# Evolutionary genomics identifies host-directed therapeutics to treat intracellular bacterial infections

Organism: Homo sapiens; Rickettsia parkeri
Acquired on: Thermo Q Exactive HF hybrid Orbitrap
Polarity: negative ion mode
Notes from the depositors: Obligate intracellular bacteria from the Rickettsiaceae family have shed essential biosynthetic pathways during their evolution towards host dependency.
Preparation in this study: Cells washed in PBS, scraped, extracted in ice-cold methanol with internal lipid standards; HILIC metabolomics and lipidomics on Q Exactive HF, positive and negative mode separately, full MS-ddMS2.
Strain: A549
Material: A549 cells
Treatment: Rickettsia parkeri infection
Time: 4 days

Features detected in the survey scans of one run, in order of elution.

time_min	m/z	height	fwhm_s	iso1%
3.79	981.5096	2.2e5	5	63
3.79	446.3489	1.8e5	8	-
3.80	297.2798	1.6e6	3	19
3.80	923.5082	2.7e5	6	39
3.80	967.4950	1.7e5	3	65
3.81	829.4905	5.7e5	6	-
3.81	729.2852	4.7e5	3	25
3.81	1026.1990	3.6e5	3	-
3.81	409.3687	1.9e5	11	-
3.81	726.3102	1.9e5	3	-
3.81	804.5412	1.6e6	3	48
3.81	536.3724	1.5e6	3	36
3.81	779.4724	8.3e5	4	54
3.82	899.5067	1.2e6	6	56
3.83	618.2715	5.6e5	3	-
3.83	301.7910	4.2e5	3	-
3.83	325.3113	2.7e5	7	-
3.83	746.4974	1.9e5	8	-
3.83	767.4882	1.7e6	9	53
3.83	879.5052	2.4e5	7	56
3.83	921.4900	2.0e5	3	-
3.84	745.2801	3.8e5	3	31
3.84	644.3914	2.2e5	3	-
3.84	764.5246	2.2e5	5	-
3.85	705.5201	6.6e5	4	43
3.85	690.4729	5.6e5	3	32
3.85	691.5046	4.1e5	3	35
3.85	830.4938	3.6e5	6	-
3.85	825.4912	3.1e5	8	-
3.85	780.5190	2.0e5	2	-
3.86	593.4068	1.7e6	3	40
3.86	583.3778	1.1e6	3	39
3.86	771.2955	5.4e5	3	38
3.86	708.3000	5.2e5	3	25
3.86	676.4568	3.7e5	4	58
3.86	495.4422	2.3e5	4	-
3.87	610.3969	1.2e6	3	31
3.87	590.4073	5.3e5	3	48
3.87	323.2955	4.9e5	4	26
3.87	717.2485	2.4e5	3	-
3.87	887.4930	3.7e5	4	49
3.87	766.5248	1.9e5	2	-
3.88	1137.6904	3.0e5	3	85
3.88	792.5773	2.0e5	5	38
3.89	397.3321	3.7e5	17	37
3.89	726.2658	1.1e6	7	-
3.89	949.5228	8.9e5	3	55
3.89	704.4522	7.3e5	7	39
3.89	488.3781	6.7e5	3	26
3.89	935.5068	2.3e5	3	40
3.89	587.3295	2.3e5	18	39
3.89	1031.5247	2.2e5	3	68
3.90	518.3522	1.0e6	2	32
3.90	893.5352	2.1e5	3	-
3.90	794.5927	1.8e5	4	70
3.91	562.2248	3.7e5	3	37
3.91	648.3716	2.9e5	4	40
3.91	606.3247	2.1e5	13	-
3.91	559.3082	1.8e5	6	-
3.92	633.3438	8.6e5	12	-
3.92	586.3277	6.3e5	6	-
3.92	731.4860	5.2e5	6	-
3.92	232.9242	2.8e5	2	-
3.92	368.2465	2.4e5	3	-
3.92	617.3660	1.8e5	5	-
3.92	675.3907	1.1e6	23	48
3.92	691.4569	6.2e5	4	50
3.92	588.4041	4.0e5	4	49
3.92	481.3310	3.9e5	13	-
3.92	901.5482	2.9e5	4	-
3.93	925.5225	5.2e5	4	57
3.94	818.5933	4.1e5	4	52
3.94	301.7956	3.5e5	7	-
3.95	717.5201	1.2e6	4	47
3.95	625.4155	4.4e5	4	39
3.95	804.5781	2.4e5	5	72
3.95	657.4971	2.0e5	3	-
3.95	646.3117	1.9e5	3	-
3.95	727.2691	3.6e5	10	-
3.95	740.5253	2.9e5	4	50
3.96	641.4113	5.1e5	3	37
3.96	806.5560	4.5e5	3	44
3.96	465.4315	3.9e5	4	38
3.96	708.4837	3.6e5	3	48
3.96	559.3475	3.0e5	10	-
3.96	792.5414	2.6e5	6	-
3.96	851.5067	2.3e5	5	61
3.97	730.4681	1.3e6	10	-
3.97	820.6095	6.8e5	4	52
3.97	732.4893	3.0e5	7	-
3.97	425.3639	2.5e5	4	-
3.97	738.5099	2.0e5	4	-
3.97	772.5134	2.0e5	8	-
3.97	806.5937	4.3e5	3	51
3.98	693.4725	9.0e5	3	62
3.98	1040.2152	4.7e5	2	33
3.98	349.3112	4.7e5	3	20
3.98	568.3495	3.5e5	3	-
3.98	913.5098	1.8e5	7	-
3.99	833.5111	5.4e5	7	28
3.99	504.3733	3.0e5	3	-
3.99	701.2542	1.9e5	2	-
4.00	861.4918	2.5e5	3	-
4.00	957.5110	1.8e5	3	80
4.00	834.5880	4.2e5	4	49
4.00	820.5714	3.3e5	3	43
4.00	471.3689	2.9e5	4	30
4.00	457.3537	2.5e5	3	-
4.00	878.4815	2.0e5	3	-
4.01	624.4617	7.9e5	3	29
4.01	875.5056	7.0e5	4	55
4.01	610.4460	5.1e5	4	38
4.01	1516.8389	2.4e5	4	88
4.01	339.3268	2.4e5	9	33
4.01	788.4292	2.3e5	3	-
4.01	1167.7020	2.0e5	3	71
4.03	717.2489	2.9e5	2	-
4.03	731.4707	5.5e5	9	-
4.03	781.5039	5.3e5	5	-
4.03	903.5650	4.7e5	3	45
4.03	767.4882	4.7e5	3	53
4.03	397.3685	3.5e5	11	-
4.03	488.3783	1.9e5	2	-
4.03	582.3646	1.8e5	2	-
4.04	802.3091	5.2e5	3	43
4.04	492.3825	3.3e5	3	34
4.04	780.4830	3.1e5	5	-
4.05	726.2660	8.2e5	3	-
4.05	846.5360	5.0e5	3	-
4.05	716.5249	3.9e5	4	-
4.05	1436.7882	3.6e5	4	79
4.05	832.5716	3.0e5	3	35
4.05	411.3479	2.8e5	12	-
4.05	983.5260	2.7e5	4	-
4.05	438.3950	2.3e5	3	-
4.05	766.5389	2.3e5	3	-
4.05	736.5042	2.0e5	3	-
4.05	473.2827	2.0e5	10	-
4.06	497.3849	2.0e5	3	-
4.06	818.5548	1.8e5	10	-
4.06	901.5218	1.4e6	5	63
4.06	301.7896	8.5e5	7	-
4.06	757.5032	6.4e5	7	-
4.06	1540.0113	5.4e5	3	81
4.06	1355.2864	3.9e5	3	-
4.06	353.2000	2.7e5	13	-
4.06	917.4923	2.4e5	3	-
4.07	732.5195	3.7e5	3	-
4.07	706.9007	2.4e5	4	-
4.07	639.5210	2.3e5	8	-
4.08	969.5096	2.8e5	3	-
4.08	785.3114	2.7e5	2	-
4.08	1590.0271	2.1e5	4	131
4.08	703.5528	1.9e5	8	-
4.08	338.1974	1.8e5	5	-
4.08	488.3598	1.7e5	4	-
4.08	722.3153	5.4e5	3	-
4.08	887.5073	5.0e5	4	60
4.08	919.4449	4.1e5	4	75
4.08	630.3689	3.4e5	8	-
4.08	269.2122	3.3e5	4	-
4.08	904.4959	2.1e5	9	-
4.08	570.3468	2.0e5	11	-
4.09	819.9515	2.5e5	3	71
4.09	612.3945	2.2e5	11	-
4.09	255.2252	2.2e5	7	-
4.09	312.1718	2.2e5	6	-
4.09	654.5404	1.8e5	7	-
4.10	1566.0266	6.5e5	3	84
4.10	522.3930	1.8e5	5	-
4.11	672.4164	2.9e5	33	60
4.11	301.7952	7.5e5	3	-
4.11	507.3758	6.6e5	7	-
4.11	1152.2082	4.6e5	3	-
4.11	550.3882	2.3e5	2	-
4.11	667.4344	1.8e5	4	-
4.11	287.9285	1.8e5	2	-
4.12	734.4989	1.2e6	4	40
4.12	1233.7098	5.9e5	4	111
4.12	1143.6480	4.9e5	4	57
4.12	758.5051	3.8e5	9	-
4.12	1492.0117	3.5e5	6	61
4.12	676.3932	3.5e5	10	43
4.13	719.5352	7.9e5	3	47
4.13	782.5358	7.5e5	3	30
4.13	705.5200	5.9e5	3	45
4.13	837.2801	2.4e5	2	-
4.13	718.4705	2.4e5	3	-
4.13	587.3300	1.8e5	8	-
4.14	633.3436	5.4e5	10	51
4.14	860.6032	1.8e5	5	-
4.14	813.4916	3.5e5	5	-
4.14	618.4231	2.9e5	8	-
4.14	853.2743	2.7e5	2	-
4.15	807.5210	1.2e6	5	45
4.15	394.2629	6.5e5	10	-
4.15	367.2440	2.9e5	11	-
4.15	841.5252	2.8e5	4	-
4.16	756.4832	1.3e6	11	-
4.16	626.5120	5.9e5	3	44
4.16	413.3425	5.1e5	3	-
4.16	978.5963	4.1e5	2	48
4.16	339.3175	2.8e5	5	-
4.16	915.6002	2.7e5	2	60
4.16	533.3884	2.5e5	3	-
4.16	731.4721	2.4e5	2	-
4.16	311.1861	1.9e5	6	-
4.16	1592.0420	1.7e5	3	89
4.17	617.4194	8.5e5	7	-
4.17	778.5155	7.1e5	3	39
4.17	675.3904	6.6e5	10	-
4.17	827.5062	6.5e5	7	58
4.17	928.5415	2.5e5	2	-
4.17	561.3044	2.0e5	7	-
4.17	783.5194	6.9e5	9	-
4.17	1054.2313	3.5e5	3	-
4.17	555.4020	2.9e5	3	55
4.17	738.5116	2.3e5	7	-
4.17	909.5102	2.3e5	3	-
4.17	754.5040	1.8e5	8	-
4.18	726.2657	5.6e5	3	37
4.18	826.2594	2.2e5	6	-
4.19	717.2488	5.9e5	3	-
4.19	913.5101	4.1e5	4	59
4.19	714.2736	3.0e5	3	-
4.19	700.2586	2.3e5	3	-
4.19	963.5240	2.1e5	6	-
4.20	820.5723	1.1e6	4	45
4.20	748.5118	8.6e5	8	17
4.20	757.4860	6.3e5	7	-
4.20	654.3031	2.4e5	3	-
4.20	940.5691	1.4e6	4	60
4.20	823.5417	6.5e5	4	-
4.20	644.4388	5.3e5	10	-
4.21	684.2633	3.8e5	3	-
4.21	651.5215	3.2e5	28	-
4.21	785.5222	2.2e5	7	-
4.21	678.4720	1.9e5	3	-
4.21	729.2867	1.9e5	3	-
4.21	425.3638	1.8e5	8	-
4.22	734.5000	9.5e5	4	48
4.22	706.4671	6.9e5	3	30
4.22	698.2788	4.5e5	3	-
4.22	701.2544	3.9e5	4	-
4.22	256.0829	1.8e5	11	-
4.23	1356.7986	5.7e5	3	81
4.23	867.5402	4.7e5	5	59
4.23	692.4876	2.4e5	5	-
4.23	643.4354	1.2e6	10	-
4.23	832.5730	3.3e5	6	47
4.23	645.4460	1.9e5	7	-
4.24	806.4990	1.4e6	3	-
4.24	939.5240	7.4e5	8	-
4.24	757.3159	6.6e5	3	33
4.24	754.3415	3.2e5	4	-
4.24	485.3639	2.7e5	3	-
4.24	693.4510	2.5e5	7	-
4.24	839.5079	2.5e5	4	-
4.24	731.5369	2.3e5	3	-
4.24	658.4467	1.9e5	6	-
4.24	1021.5250	1.9e5	3	-
4.25	740.3269	4.5e5	4	-
4.25	758.5355	2.8e5	6	-
4.25	745.5463	2.0e5	4	-
4.25	853.5229	6.3e5	4	62
4.25	989.5391	2.0e5	3	-
4.25	418.3256	1.9e5	14	-
4.26	1153.7229	5.0e5	3	64
4.26	226.0539	4.9e5	20	-
4.26	889.5073	3.3e5	5	43
4.26	738.3100	2.1e5	3	-
4.27	1544.0416	5.0e5	7	62
4.27	810.5356	4.0e5	6	49
4.27	773.3111	2.8e5	4	-
4.27	752.3265	2.1e5	3	-
4.28	1505.0061	2.2e5	2	99
4.28	301.7925	8.4e5	2	-
4.28	754.4655	8.0e5	4	43
4.28	871.4454	3.1e5	6	-
4.28	1580.0240	2.1e5	4	77
4.29	735.4927	5.1e5	4	-
4.29	927.5379	4.3e5	7	-
4.30	770.3365	2.9e5	4	-
4.30	830.3412	2.8e5	3	-
4.30	451.3105	2.7e5	23	-
4.30	1465.9772	2.2e5	3	-
4.30	505.3973	2.1e5	4	-
4.31	915.5231	7.2e5	4	48
4.31	756.3208	3.1e5	3	-
4.31	925.5078	2.1e5	7	-
4.31	255.2251	1.9e5	7	-
4.31	450.3150	1.2e6	36	-
4.31	646.3028	8.0e5	3	28
4.31	1567.0071	6.0e5	3	83
4.31	693.4702	5.3e5	3	-
4.31	1591.0059	5.0e5	4	117
4.31	465.3254	4.8e5	2	-
4.31	239.0594	3.3e5	6	-
4.31	233.1543	3.0e5	24	-
4.31	639.5208	2.0e5	11	-
4.31	901.5070	2.0e5	3	-
4.31	637.5057	1.9e5	8	-
4.32	301.7864	7.5e5	4	-
4.32	736.3310	6.7e5	3	30
4.32	940.5263	4.4e5	7	-
4.32	387.2752	3.6e5	26	-
4.33	871.5510	1.4e6	4	50
4.33	666.4729	5.8e5	3	33
4.33	712.2947	2.4e5	2	-
4.34	692.4883	8.4e5	4	-
4.34	223.0279	5.3e5	5	-
4.34	803.1975	3.3e5	4	66
4.34	652.4569	3.3e5	3	-
4.34	459.3269	2.8e5	8	-
4.34	488.3597	2.2e5	12	-
4.34	678.4726	5.8e5	4	-
4.34	775.5620	3.7e5	4	-
4.34	411.3844	2.7e5	16	-
4.34	310.2022	2.4e5	8	-
4.34	491.3389	2.1e5	3	-
4.34	612.3942	1.9e5	2	-
4.35	1594.0433	5.6e5	4	68
4.35	728.2892	4.1e5	3	-
4.35	742.3055	3.8e5	3	-
4.36	298.1299	6.2e5	25	-
4.36	1555.0173	3.0e5	4	-
4.36	758.5389	2.3e5	4	-
4.36	921.4614	2.3e5	3	-
4.36	316.1040	2.3e5	16	-
4.37	464.3305	1.7e6	54	-
4.37	965.5390	1.0e6	5	43
4.37	358.1512	8.3e5	35	22
4.37	220.8845	6.5e5	5	-
4.37	546.3842	4.7e5	4	-
4.37	220.8914	4.6e5	6	-
4.37	1542.0206	4.2e5	2	72
4.37	221.1356	3.9e5	6	-
4.37	1491.9926	3.6e5	4	59
4.37	756.3038	3.0e5	7	-
4.37	221.1418	2.7e5	6	-
4.37	1465.9735	2.3e5	2	101
4.37	670.4553	1.9e5	7	-
4.37	344.1354	6.2e5	35	-
4.37	896.5407	2.1e5	5	-
4.38	292.1919	3.4e5	22	-
4.39	425.3639	4.1e5	12	-
4.39	1051.2568	4.0e5	3	-
4.39	465.3265	4.0e5	16	-
4.39	1518.0152	2.7e5	7	-
4.39	808.5670	2.7e5	3	77
4.40	1408.0177	3.1e5	3	-
4.40	895.5362	2.8e5	16	-
4.40	884.5915	2.7e5	5	-
4.40	1558.0668	7.8e5	4	94
4.40	277.2173	1.9e5	7	-
4.41	1408.0950	3.3e5	2	98
4.42	590.4197	8.3e5	4	47
4.42	1407.0178	4.0e5	4	-
4.42	1508.0536	3.9e5	3	103
4.42	658.4001	2.9e5	11	-
4.42	1545.0421	1.8e5	3	-
4.42	680.5551	1.8e5	4	-
4.42	703.5534	1.8e5	4	-
4.42	659.5120	1.5e6	4	44
4.42	1434.0363	6.3e5	3	45
4.42	762.5159	3.0e5	8	-
4.42	736.5265	2.9e5	3	-
4.43	748.5111	5.2e5	4	-
4.43	801.5404	4.5e5	4	-
4.43	1433.0332	4.3e5	4	-
4.43	815.5547	4.2e5	3	-
4.43	505.3973	2.4e5	9	-
4.44	769.5044	1.0e6	4	53
4.44	787.5348	9.1e5	15	-
4.44	867.5411	4.5e5	4	55
4.44	1519.0155	2.6e5	6	-
4.44	473.2828	2.0e5	4	-
4.44	310.2025	1.8e5	4	-
4.44	359.1532	1.8e5	11	-
4.44	353.1999	1.7e5	3	-
4.45	584.2995	6.4e5	4	35
4.45	669.4513	3.7e5	18	-
4.45	837.5498	2.8e5	8	-
4.45	817.5251	2.2e5	4	-
4.45	1492.0009	2.2e5	3	-
4.45	903.5621	1.9e5	2	-
4.45	389.3426	9.4e5	4	25
4.45	590.2561	8.2e5	3	-
4.46	780.4810	6.4e5	4	55
4.46	675.3903	3.6e5	11	47
4.46	941.5392	3.3e5	2	-
4.46	325.3111	3.0e5	3	-
4.47	734.4810	9.8e5	4	50
4.47	848.6014	4.9e5	3	-
4.47	508.3744	2.9e5	15	-
4.47	596.3807	2.4e5	3	-
4.47	806.4981	2.3e5	7	-
4.47	863.5484	1.8e5	3	-
4.48	828.5641	1.1e6	4	49
4.48	834.5873	4.7e5	4	54
